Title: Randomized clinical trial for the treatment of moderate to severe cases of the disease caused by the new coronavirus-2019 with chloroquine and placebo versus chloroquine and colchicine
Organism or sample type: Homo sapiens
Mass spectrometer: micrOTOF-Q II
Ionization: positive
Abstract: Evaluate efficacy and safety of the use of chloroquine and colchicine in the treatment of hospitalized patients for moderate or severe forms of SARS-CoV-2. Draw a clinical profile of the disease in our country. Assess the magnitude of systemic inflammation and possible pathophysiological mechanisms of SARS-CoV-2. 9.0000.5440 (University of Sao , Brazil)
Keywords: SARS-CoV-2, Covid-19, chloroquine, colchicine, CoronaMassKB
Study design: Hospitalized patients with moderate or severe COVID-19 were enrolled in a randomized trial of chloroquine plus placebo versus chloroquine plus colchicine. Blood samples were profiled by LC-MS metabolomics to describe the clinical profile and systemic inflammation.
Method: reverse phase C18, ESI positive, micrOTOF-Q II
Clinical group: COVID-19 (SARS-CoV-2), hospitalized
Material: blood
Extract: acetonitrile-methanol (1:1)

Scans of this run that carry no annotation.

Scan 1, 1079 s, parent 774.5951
# Mass, Relative intensity [%]
98.980, 11
125.025, 9
275.033, 4
283.994, 13
391.847, 3
392.973, 7
395.210, 6
414.083, 11
466.189, 10
495.105, 10
588.901, 11
637.977, 10
657.431, 6
673.934, 11
701.523, 7
711.505, 8
712.454, 6
741.466, 16
742.316, 15
757.222, 14
758.497, 6
774.598, 100

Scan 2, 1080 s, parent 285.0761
# Mass, Relative intensity [%]
46.022, 1
89.029, 3
91.047, 4
98.996, 2
115.962, 3
116.036, 1
119.063, 3
123.138, 1
126.031, 1
136.992, 2
164.107, 3
165.072, 3
228.061, 1
241.049, 2
242.049, 2
279.958, 1
283.166, 2
285.077, 100

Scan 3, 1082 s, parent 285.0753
# Mass, Relative intensity [%]
89.035, 4
90.038, 4
91.048, 2
104.058, 3
116.974, 2
117.079, 3
118.062, 3
119.074, 4
125.008, 4
125.953, 2
126.091, 1
130.036, 4
131.058, 3
137.147, 3
138.989, 3
157.187, 1
257.081, 8
259.062, 5
262.242, 5
264.037, 2
282.130, 3
285.076, 100

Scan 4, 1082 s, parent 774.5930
# Mass, Relative intensity [%]
240.231, 11
294.317, 14
340.938, 11
387.264, 12
388.330, 13
390.893, 12
392.294, 12
394.914, 12
408.224, 10
418.314, 10
421.253, 12
503.320, 10
505.382, 7
507.341, 9
536.602, 10
561.867, 8
640.455, 9
688.133, 8
724.011, 13
728.724, 13
731.606, 11
774.593, 100

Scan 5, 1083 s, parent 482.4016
# Mass, Relative intensity [%]
90.990, 5
133.085, 13
264.143, 9
271.248, 7
283.174, 100
283.290, 4
284.165, 26
303.810, 6
317.992, 8
339.263, 8
341.269, 10
342.262, 9
349.219, 6
352.398, 6
362.864, 9
368.100, 9
385.936, 8
407.111, 9
412.975, 5
416.105, 8
428.081, 7
480.326, 5

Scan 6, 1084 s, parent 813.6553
# Mass, Relative intensity [%]
98.979, 20
104.102, 26
115.136, 9
124.998, 18
184.085, 18
292.855, 9
302.114, 9
305.984, 14
449.333, 11
464.145, 11
504.326, 13
533.313, 8
533.521, 10
628.534, 14
673.957, 9
758.654, 9
770.616, 10
777.360, 9
790.569, 9
795.639, 11
808.587, 13
813.651, 100

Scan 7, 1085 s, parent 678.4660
# Mass, Relative intensity [%]
98.977, 5
104.100, 5
124.995, 7
363.998, 4
377.257, 3
388.923, 4
434.171, 4
495.175, 4
498.126, 4
506.365, 4
506.797, 3
527.909, 4
541.181, 3
576.718, 4
594.029, 5
633.499, 3
636.338, 3
648.437, 3
671.341, 4
675.452, 5
676.453, 64
678.468, 100

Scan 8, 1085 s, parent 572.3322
# Mass, Relative intensity [%]
98.985, 34
102.089, 13
283.172, 15
289.207, 9
309.199, 11
329.110, 11
335.894, 11
339.269, 11
358.749, 9
363.022, 12
371.237, 36
372.221, 17
373.247, 19
441.279, 12
453.305, 9
491.148, 12
493.882, 12
502.304, 10
509.915, 9
569.445, 12
570.450, 18
572.333, 100

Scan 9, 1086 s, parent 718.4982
# Mass, Relative intensity [%]
98.976, 6
100.978, 4
107.099, 3
124.992, 4
184.073, 9
185.089, 3
334.355, 4
335.993, 3
368.915, 4
396.117, 5
439.317, 3
471.128, 3
494.976, 4
504.317, 4
568.215, 5
575.500, 4
589.092, 4
590.268, 4
594.615, 4
636.860, 3
716.483, 72
718.499, 100

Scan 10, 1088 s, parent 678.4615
# Mass, Relative intensity [%]
86.091, 4
95.097, 4
105.109, 4
125.003, 5
184.079, 4
285.078, 4
308.277, 5
332.851, 7
352.304, 4
435.222, 3
456.100, 4
485.321, 3
507.402, 4
535.434, 4
548.693, 5
557.501, 3
581.566, 6
600.138, 4
663.325, 3
675.443, 5
676.448, 70
678.466, 100

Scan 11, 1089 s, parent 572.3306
# Mass, Relative intensity [%]
98.048, 10
104.105, 23
106.063, 11
283.169, 13
315.295, 12
327.195, 15
328.203, 8
355.126, 13
357.135, 11
371.224, 27
375.131, 10
387.013, 9
395.943, 8
441.872, 11
446.067, 9
457.224, 13
506.850, 11
508.100, 10
514.778, 8
528.359, 10
554.960, 8
572.330, 100

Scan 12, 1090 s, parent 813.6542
# Mass, Relative intensity [%]
86.091, 78
98.980, 57
104.098, 78
124.997, 100
184.070, 90
335.090, 54
358.945, 71
415.435, 47
459.974, 51
502.305, 78
503.304, 51
504.334, 78
506.354, 96
522.212, 46
529.327, 60
699.448, 53
730.491, 53
737.609, 53
772.055, 47
795.662, 60
797.553, 46
809.660, 96

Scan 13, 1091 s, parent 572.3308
# Mass, Relative intensity [%]
98.982, 15
124.994, 18
283.206, 9
300.157, 7
303.911, 7
353.213, 8
371.232, 19
372.216, 13
373.220, 7
389.274, 6
391.854, 7
395.116, 8
417.089, 6
485.124, 6
491.940, 6
515.746, 6
526.141, 8
539.110, 6
553.399, 8
556.420, 7
569.465, 7
572.332, 100

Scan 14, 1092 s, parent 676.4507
# Mass, Relative intensity [%]
104.104, 11
124.993, 10
184.070, 3
254.005, 3
363.199, 3
368.146, 6
404.117, 3
405.059, 3
420.774, 2
433.049, 4
481.098, 3
495.225, 5
522.077, 3
526.233, 4
592.355, 3
627.438, 3
642.496, 3
659.432, 3
661.650, 4
674.431, 29
674.637, 4
676.455, 100

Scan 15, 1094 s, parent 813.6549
# Mass, Relative intensity [%]
104.098, 11
111.106, 5
124.995, 7
184.078, 10
185.096, 8
265.257, 7
352.021, 6
417.071, 6
502.342, 14
503.325, 11
504.341, 6
522.368, 9
612.602, 7
620.169, 5
628.513, 11
681.349, 7
710.490, 8
715.935, 6
721.732, 6
795.649, 6
806.565, 9
813.665, 100

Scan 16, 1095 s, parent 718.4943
# Mass, Relative intensity [%]
124.996, 22
184.089, 8
185.075, 3
186.073, 4
291.175, 3
325.267, 4
415.055, 3
439.137, 2
481.824, 3
502.900, 2
524.867, 2
540.121, 3
574.376, 3
619.429, 3
685.927, 3
688.210, 2
699.520, 3
713.492, 2
714.602, 2
715.653, 3
716.480, 55
718.498, 100

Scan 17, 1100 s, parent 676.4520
# Mass, Relative intensity [%]
98.974, 2
125.007, 10
276.183, 4
373.095, 4
394.168, 4
395.147, 3
404.090, 3
446.897, 3
467.959, 3
537.852, 3
539.748, 3
569.038, 3
576.027, 3
611.169, 4
616.120, 2
625.372, 2
626.244, 3
634.036, 4
664.222, 4
674.434, 34
674.664, 3
676.446, 100

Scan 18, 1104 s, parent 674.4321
# Mass, Relative intensity [%]
104.101, 5
125.027, 7
184.074, 16
263.002, 5
287.130, 7
324.957, 10
345.997, 10
412.313, 5
448.261, 6
454.680, 6
459.264, 9
492.842, 8
523.484, 6
526.819, 5
531.084, 4
572.435, 6
575.666, 9
591.770, 5
658.418, 6
672.413, 16
672.644, 4
674.434, 100

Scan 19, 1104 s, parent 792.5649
# Mass, Relative intensity [%]
103.044, 19
124.997, 16
283.997, 13
355.278, 16
473.001, 16
478.309, 17
494.403, 16
500.675, 13
604.247, 17
619.664, 13
651.516, 84
651.693, 18
652.527, 75
653.534, 65
654.540, 20
747.509, 20
776.570, 13
780.562, 20
781.528, 13
784.569, 20
786.585, 17
792.574, 100

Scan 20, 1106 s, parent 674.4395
# Mass, Relative intensity [%]
104.096, 5
125.003, 15
267.990, 9
332.220, 6
345.914, 4
350.214, 6
369.324, 7
406.864, 6
459.262, 7
545.058, 8
558.042, 5
566.767, 8
602.079, 6
610.728, 7
613.332, 6
617.088, 5
648.973, 5
658.485, 6
671.320, 5
672.404, 9
672.579, 5
674.436, 100

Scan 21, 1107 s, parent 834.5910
# Mass, Relative intensity [%]
109.097, 87
343.201, 100
461.386, 42
484.364, 63
517.964, 73
540.256, 65
603.554, 54
631.474, 40
644.860, 60
651.523, 42
699.437, 42
701.436, 31
722.946, 60
760.541, 77
777.597, 40
780.527, 42
789.517, 63
800.808, 60
801.352, 46
814.379, 35
831.731, 29
831.983, 38

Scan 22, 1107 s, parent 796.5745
# Mass, Relative intensity [%]
121.103, 9
296.108, 7
357.935, 6
392.281, 8
468.840, 10
489.816, 7
502.313, 7
518.386, 9
552.252, 6
563.312, 6
727.105, 7
738.416, 10
749.509, 8
779.357, 6
781.625, 10
784.583, 15
785.599, 11
786.582, 33
787.604, 23
788.638, 14
790.323, 6
796.581, 100

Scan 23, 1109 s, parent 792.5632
# Mass, Relative intensity [%]
124.997, 42
184.108, 16
232.155, 18
305.984, 19
354.264, 17
396.396, 14
430.002, 24
464.430, 16
493.368, 15
504.347, 42
607.340, 23
642.827, 15
651.522, 100
652.529, 97
653.542, 34
654.519, 14
704.930, 16
721.467, 16
748.771, 15
774.535, 17
784.636, 18
792.563, 73

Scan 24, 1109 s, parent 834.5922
# Mass, Relative intensity [%]
98.983, 63
148.977, 58
185.084, 68
284.996, 47
305.971, 44
311.993, 63
370.807, 58
502.358, 44
568.517, 50
603.521, 45
611.599, 58
629.098, 50
690.220, 66
722.520, 39
771.424, 47
776.561, 40
777.624, 61
782.475, 39
786.589, 44
795.438, 47
831.004, 42
834.602, 100

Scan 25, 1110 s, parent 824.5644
# Mass, Relative intensity [%]
133.103, 15
276.180, 16
292.029, 14
296.050, 16
345.958, 13
381.172, 11
495.343, 19
502.303, 11
506.348, 14
524.229, 21
528.336, 19
557.215, 17
640.333, 12
645.210, 18
665.155, 15
736.803, 16
765.465, 18
766.653, 19
775.436, 13
790.007, 12
822.443, 10
824.559, 100

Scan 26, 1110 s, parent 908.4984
# Mass, Relative intensity [%]
109.095, 100
260.900, 55
284.037, 92
285.002, 49
326.131, 85
370.927, 62
411.127, 68
479.804, 74
533.238, 70
566.298, 49
586.779, 74
632.049, 49
633.335, 74
638.323, 68
655.353, 89
732.564, 79
817.477, 60
824.737, 66
834.413, 55
865.698, 72
876.563, 81
893.619, 70

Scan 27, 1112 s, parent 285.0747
# Mass, Relative intensity [%]
89.894, 4
117.128, 1
118.075, 4
123.025, 2
123.098, 3
123.966, 1
192.074, 5
194.094, 5
257.087, 4
259.077, 5
269.045, 4
285.073, 100

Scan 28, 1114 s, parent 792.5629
# Mass, Relative intensity [%]
104.100, 11
107.085, 10
310.297, 10
341.299, 9
505.939, 9
598.686, 14
606.276, 11
628.664, 10
651.548, 73
651.738, 11
652.535, 100
653.538, 53
695.500, 14
706.148, 10
736.061, 9
737.500, 9
758.538, 10
776.583, 11
782.565, 9
783.562, 12
784.559, 14
792.573, 84

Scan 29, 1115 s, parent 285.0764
# Mass, Relative intensity [%]
104.052, 3
105.037, 4
115.120, 4
116.098, 3
117.054, 4
118.056, 3
119.075, 4
125.015, 3
129.135, 1
249.874, 1
255.078, 2
256.713, 1
257.059, 1
271.042, 2
281.008, 2
285.075, 100

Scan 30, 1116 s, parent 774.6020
# Mass, Relative intensity [%]
294.347, 8
304.071, 5
320.765, 5
340.114, 11
342.313, 6
362.061, 5
387.286, 15
426.219, 5
430.806, 10
445.124, 7
469.200, 14
486.900, 9
520.160, 5
604.539, 6
622.438, 6
712.517, 5
715.406, 5
716.648, 13
717.926, 6
730.059, 5
756.464, 7
774.594, 100
